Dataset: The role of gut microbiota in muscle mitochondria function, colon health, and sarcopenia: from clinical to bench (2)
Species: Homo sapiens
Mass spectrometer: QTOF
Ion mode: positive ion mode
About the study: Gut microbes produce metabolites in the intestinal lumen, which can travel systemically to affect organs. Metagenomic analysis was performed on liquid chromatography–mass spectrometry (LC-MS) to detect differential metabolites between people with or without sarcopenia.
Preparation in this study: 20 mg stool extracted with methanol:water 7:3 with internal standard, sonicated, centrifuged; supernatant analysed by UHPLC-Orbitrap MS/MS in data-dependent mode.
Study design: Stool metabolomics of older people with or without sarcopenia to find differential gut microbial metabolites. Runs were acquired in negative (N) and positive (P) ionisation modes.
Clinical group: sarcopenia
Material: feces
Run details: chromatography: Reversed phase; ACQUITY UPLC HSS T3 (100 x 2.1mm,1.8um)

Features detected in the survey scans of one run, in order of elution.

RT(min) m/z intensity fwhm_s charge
2.08 186.149 2.9e2 2 -
2.09 397.196 7.3e2 6 -
2.09 269.185 5.8e2 4 -
2.09 131.930 5.8e2 49 -
2.09 158.937 3.5e2 13 -
2.09 187.064 1.1e3 82 -
2.09 136.929 4.9e2 13 -
2.09 234.124 4.6e2 3 -
2.09 81.034 4.5e2 16 -
2.09 209.079 4.4e2 6 -
2.09 267.083 2.4e2 2 -
2.10 132.958 5.1e2 13 -
2.10 126.999 3.3e2 5 -
2.10 142.954 3.1e2 16 -
2.11 145.008 5.7e2 48 -
2.11 253.116 3.8e2 2 -
2.11 141.006 3.0e2 3 -
2.12 112.953 5.6e2 47 -
2.12 114.067 4.0e2 19 -
2.13 226.108 7.4e2 4 -
2.13 289.939 4.5e2 46 -
2.13 295.165 3.8e2 4 -
2.13 218.081 3.8e2 2 -
2.14 111.984 3.8e2 15 -
2.14 171.982 2.8e2 8 -
2.14 271.081 6.5e2 3 -
2.14 474.219 6.3e2 5 -
2.14 125.026 5.0e2 46 -
2.14 370.134 3.8e2 2 -
2.14 251.974 3.5e2 6 -
2.14 283.166 3.1e2 4 -
2.15 181.072 5.9e2 2 -
2.15 127.075 3.9e2 17 -
2.15 91.015 3.8e2 32 -
2.15 294.145 2.9e2 2 -
2.15 280.129 2.5e2 4 -
2.16 53.020 6.2e2 31 -
2.16 281.150 5.6e2 16 -
2.16 199.095 4.4e2 16 -
2.16 96.962 3.7e2 10 -
2.17 213.099 7.1e2 3 -
2.17 69.995 5.4e2 30 -
2.17 200.022 3.5e2 14 -
2.18 70.981 8.9e2 25 -
2.18 244.096 8.2e2 4 -
2.18 223.107 7.5e2 3 -
2.18 120.081 4.0e2 7 -
2.18 185.103 3.8e2 2 -
2.19 253.153 7.0e2 4 -
2.19 181.085 3.9e2 14 -
2.19 331.950 3.8e2 20 -
2.19 272.937 3.4e2 11 -
2.19 219.112 3.1e2 3 -
2.20 238.071 5.5e2 5 -
2.20 126.022 4.3e2 47 -
2.20 100.944 3.7e2 12 -
2.20 141.090 2.8e2 7 -
2.21 191.022 4.3e2 46 -
2.21 239.089 3.7e2 11 -
2.21 304.151 3.3e2 2 -
2.22 230.117 6.8e2 5 -
2.22 111.044 5.5e2 4 -
2.22 118.086 5.5e2 19 -
2.22 95.061 5.0e2 5 -
2.22 139.075 4.4e2 17 -
2.22 289.154 3.5e2 2 -
2.22 195.101 3.4e2 6 -
2.23 194.038 1.0e3 5 -
2.23 417.197 9.6e2 4 -
2.23 281.113 6.7e2 4 -
2.23 68.995 5.6e2 62 -
2.23 81.070 5.4e2 20 -
2.23 255.133 4.3e2 4 -
2.23 183.102 3.2e2 8 -
2.24 307.169 4.0e2 3 -
2.24 155.070 3.5e2 5 -
2.24 237.123 1.3e3 3 -
2.24 409.146 8.2e2 3 -
2.24 208.133 3.9e2 2 -
2.24 133.065 3.2e2 3 -
2.25 222.086 1.1e3 3 -
2.25 171.040 9.2e2 3 -
2.25 253.105 3.3e2 7 -
2.26 474.122 1.0e3 2 -
2.26 114.092 7.6e2 3 -
2.26 236.103 5.9e2 4 -
2.26 302.138 4.5e2 2 -
2.26 261.181 4.5e2 3 -
2.27 229.154 1.1e3 10 -
2.27 207.111 8.4e2 2 -
2.27 320.993 8.0e2 3 -
2.27 126.091 7.4e2 3 -
2.27 282.120 5.0e2 2 -
2.27 160.039 3.8e2 2 -
2.27 116.070 3.7e2 19 -
2.27 96.962 3.5e2 6 -
2.27 287.034 3.3e2 3 -
2.27 122.096 3.1e2 4 -
2.27 100.973 3.0e2 10 -
2.28 114.502 9.1e2 3 -
